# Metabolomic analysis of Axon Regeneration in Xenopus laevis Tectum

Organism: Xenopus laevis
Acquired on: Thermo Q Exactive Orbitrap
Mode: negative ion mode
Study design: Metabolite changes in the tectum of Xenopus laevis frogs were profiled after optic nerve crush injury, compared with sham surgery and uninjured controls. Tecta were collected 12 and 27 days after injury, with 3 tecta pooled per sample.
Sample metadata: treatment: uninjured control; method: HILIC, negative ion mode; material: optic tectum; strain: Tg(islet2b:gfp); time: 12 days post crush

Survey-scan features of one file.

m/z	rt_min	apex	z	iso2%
134.865	4.46	4.2e6	-	-
146.938	4.46	3.4e6	-	-
136.862	4.46	3.2e6	-	-
235.084	4.46	3.1e6	1	-
187.860	4.46	2.9e6	-	-
214.135	4.46	2.6e6	1	-
189.931	4.46	2.5e6	-	-
158.990	4.46	2.1e6	1	-
200.119	4.46	2.1e6	1	-
214.880	4.46	2.0e6	-	-
249.942	4.46	1.6e6	-	-
205.839	4.46	1.1e6	-	-
136.861	4.46	1.1e6	-	-
207.836	4.46	1.1e6	-	-
173.084	4.46	1.1e6	1	-
231.932	4.46	1.0e6	-	-
134.046	4.46	9.3e5	-	-
192.928	4.46	9.2e5	-	-
178.815	4.46	8.7e5	-	-
204.944	4.46	8.6e5	-	-
208.064	4.46	8.3e5	-	-
97.028	4.46	7.8e5	-	-
148.006	4.46	7.7e5	-	-
176.817	4.46	7.3e5	-	-
186.001	4.46	7.1e5	-	-
216.877	4.46	7.1e5	-	-
421.227	4.46	6.8e5	1	-
165.000	4.46	6.7e5	-	-
68.994	4.46	6.2e5	-	-
197.889	4.46	5.9e5	-	-
181.036	4.46	5.9e5	-	-
180.899	4.46	5.7e5	-	-
194.924	4.46	4.9e5	-	-
145.941	4.46	4.9e5	-	-
212.979	4.46	4.8e5	-	-
170.870	4.46	4.8e5	-	-
123.901	4.46	4.6e5	-	-
191.923	4.46	4.5e5	1	-
177.865	4.46	4.4e5	-	-
84.008	4.46	4.4e5	-	-
221.800	4.46	4.0e5	-	-
135.970	4.46	4.0e5	-	-
91.002	4.48	5.4e8	1	-
91.002	4.50	5.5e8	-	-
199.804	4.50	1.5e6	-	-
107.993	4.51	1.9e6	-	-
135.075	4.51	5.9e5	-	-
103.014	4.51	5.0e5	-	-
91.002	4.53	5.6e8	-	-
189.857	4.53	2.1e6	1	-
160.841	4.53	1.5e6	-	-
91.011	4.57	6.4e5	-	-
107.993	4.58	1.7e6	-	-
91.002	4.60	5.2e8	-	-
189.857	4.60	1.6e6	-	-
186.001	4.62	5.5e5	-	-
192.928	4.62	4.5e5	-	-
181.036	4.62	4.0e5	-	-
186.103	4.64	1.4e6	-	-
162.838	4.65	3.6e6	-	-
160.841	4.67	3.6e6	-	-
164.835	4.67	1.1e6	-	-
538.315	4.67	7.2e5	1	-
162.838	4.69	2.1e6	-	-
568.269	4.69	1.4e6	1	-
540.331	4.69	9.7e5	-	-
566.347	4.69	9.4e5	1	-
612.331	4.69	5.3e5	-	-
172.091	4.69	4.8e5	-	-
91.002	4.71	5.8e8	-	-
80.974	4.71	8.8e6	-	-
99.008	4.71	4.5e5	-	-
137.008	4.72	1.1e6	-	-
91.002	4.76	5.8e8	-	-
194.103	4.78	2.3e6	-	-
107.993	4.78	1.8e6	-	-
89.023	4.78	7.1e5	-	-
184.074	4.78	5.6e5	-	-
129.055	4.78	4.1e5	-	-
87.007	4.78	4.0e5	-	-
160.841	4.79	2.8e6	-	-
193.815	4.79	1.4e6	-	-
135.075	4.79	8.0e5	-	-
91.002	4.81	5.8e8	1	-
259.816	4.81	6.2e5	-	-
134.894	4.81	3.9e5	-	-
257.819	4.83	2.0e6	-	-
255.822	4.83	1.9e6	-	-
103.014	4.83	4.3e5	-	-
107.993	4.84	1.7e6	-	-
80.974	4.86	1.4e7	1	38
75.007	4.86	6.5e5	-	-
144.923	4.86	6.0e5	-	-
164.102	4.86	4.9e5	-	-
117.018	4.86	4.0e5	-	-
91.002	4.88	6.0e8	1	1
112.984	4.88	8.5e6	-	-
194.103	4.88	4.2e6	-	-
105.018	4.88	3.4e6	-	-
137.008	4.88	1.3e6	-	-
